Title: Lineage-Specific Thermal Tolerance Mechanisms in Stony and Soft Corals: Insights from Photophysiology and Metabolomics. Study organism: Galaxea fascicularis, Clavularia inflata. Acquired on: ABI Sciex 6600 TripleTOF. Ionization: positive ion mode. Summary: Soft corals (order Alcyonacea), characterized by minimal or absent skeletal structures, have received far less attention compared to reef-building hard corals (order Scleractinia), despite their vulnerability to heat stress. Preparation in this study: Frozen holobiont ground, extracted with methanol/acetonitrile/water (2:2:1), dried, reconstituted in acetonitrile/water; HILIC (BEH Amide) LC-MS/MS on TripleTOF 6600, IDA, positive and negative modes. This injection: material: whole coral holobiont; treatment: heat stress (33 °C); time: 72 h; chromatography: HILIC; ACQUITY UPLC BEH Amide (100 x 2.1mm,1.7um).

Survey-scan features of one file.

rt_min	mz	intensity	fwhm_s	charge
3.32	433.270	1.9e6	13	-
3.32	673.529	1.7e6	4	1
3.32	454.330	1.7e6	3	-
3.32	548.505	1.4e6	4	-
3.32	298.274	1.4e6	5	-
3.32	609.310	8.8e5	7	-
3.32	554.369	8.7e5	3	-
3.32	280.264	8.3e5	5	-
3.33	178.134	1.2e7	3	1
3.33	201.088	1.7e6	31	-
3.34	141.102	7.7e6	6	1
3.34	659.513	4.7e6	4	1
3.34	413.374	4.1e6	3	1
3.34	534.489	3.6e6	4	1
3.34	74.097	2.9e6	24	-
3.34	415.158	1.5e6	5	1
3.34	150.103	1.3e6	51	-
3.34	516.478	1.1e6	3	-
3.34	641.503	9.8e5	4	-
3.34	440.314	8.6e5	3	-
3.35	166.087	2.6e6	4	-
3.35	508.291	1.4e6	4	-
3.36	108.056	5.0e6	88	-
3.36	413.272	1.5e6	3	-
3.36	115.123	1.4e6	13	-
3.36	140.093	1.1e6	48	-
3.36	214.109	1.1e6	80	-
3.36	401.290	1.0e6	3	-
3.36	230.140	9.6e5	49	-
3.36	98.060	8.8e5	37	-
3.37	399.358	1.0e7	3	1
3.37	97.076	5.3e6	87	-
3.37	189.114	1.2e6	101	-
3.37	126.103	9.4e5	46	-
3.39	386.290	8.1e6	4	1
3.39	388.306	6.6e6	3	1
3.39	258.145	3.9e6	5	-
3.40	447.333	5.1e6	3	1
3.40	174.149	4.1e6	5	-
3.40	240.035	1.5e6	9	-
3.40	256.013	1.3e6	9	-
3.40	224.040	1.2e6	5	-
3.40	240.018	1.1e6	3	-
3.41	88.112	1.2e7	3	1
3.41	398.290	3.5e6	4	1
3.41	592.349	3.0e6	3	1
3.41	496.237	1.4e6	11	1
3.41	130.050	9.4e5	12	-
3.41	397.241	8.2e5	4	-
3.42	968.659	2.6e6	4	1
3.43	384.275	5.9e6	4	1
3.43	436.216	2.5e6	10	1
3.43	382.343	2.4e6	4	1
3.43	459.261	1.0e6	5	-
3.43	198.976	1.0e6	6	-
3.43	954.644	9.7e5	4	1
3.44	940.628	2.5e6	3	1
3.44	468.822	2.4e6	5	2
3.44	382.259	1.6e6	4	-
3.45	256.166	9.6e6	3	1
3.45	434.340	5.2e6	3	1
3.45	103.050	1.0e6	46	-
3.45	452.350	1.0e6	3	-
3.45	239.139	9.0e5	3	-
3.46	482.348	2.0e6	9	1
3.46	160.108	1.4e6	3	-
3.46	232.039	1.1e6	4	-
3.46	400.343	1.0e6	3	-
3.46	305.318	8.5e5	3	-
3.46	461.813	8.4e5	5	2
3.47	745.330	2.0e6	5	1
3.47	218.150	1.4e6	3	-
3.47	420.324	1.2e6	3	-
3.49	192.105	8.5e6	3	1
3.49	455.189	5.6e6	3	1
3.49	250.080	3.1e6	4	-
3.49	266.054	1.2e6	5	-
3.49	228.098	1.1e6	5	-
3.49	133.032	8.7e5	3	-
3.49	628.443	8.1e5	3	-
3.50	739.474	3.1e6	4	2
3.50	460.824	1.1e6	4	2
3.51	242.150	1.6e6	4	-
3.51	403.284	9.4e5	3	-
3.51	406.308	9.0e5	3	-
3.51	750.463	8.7e5	4	2
3.51	151.098	8.6e5	49	-
3.52	152.071	4.9e6	4	-
3.52	372.275	1.5e6	5	-
3.52	101.107	1.0e6	15	-
3.52	216.079	8.7e5	3	-
3.52	674.427	8.1e5	3	-
3.54	452.809	2.9e6	7	2
3.55	666.456	3.3e6	3	2
3.55	102.055	1.1e6	11	-
3.55	677.446	1.0e6	3	2
3.55	203.103	9.0e5	35	-
3.56	444.811	2.8e6	5	2
3.56	723.356	2.6e6	3	-
3.56	235.990	2.3e6	4	-
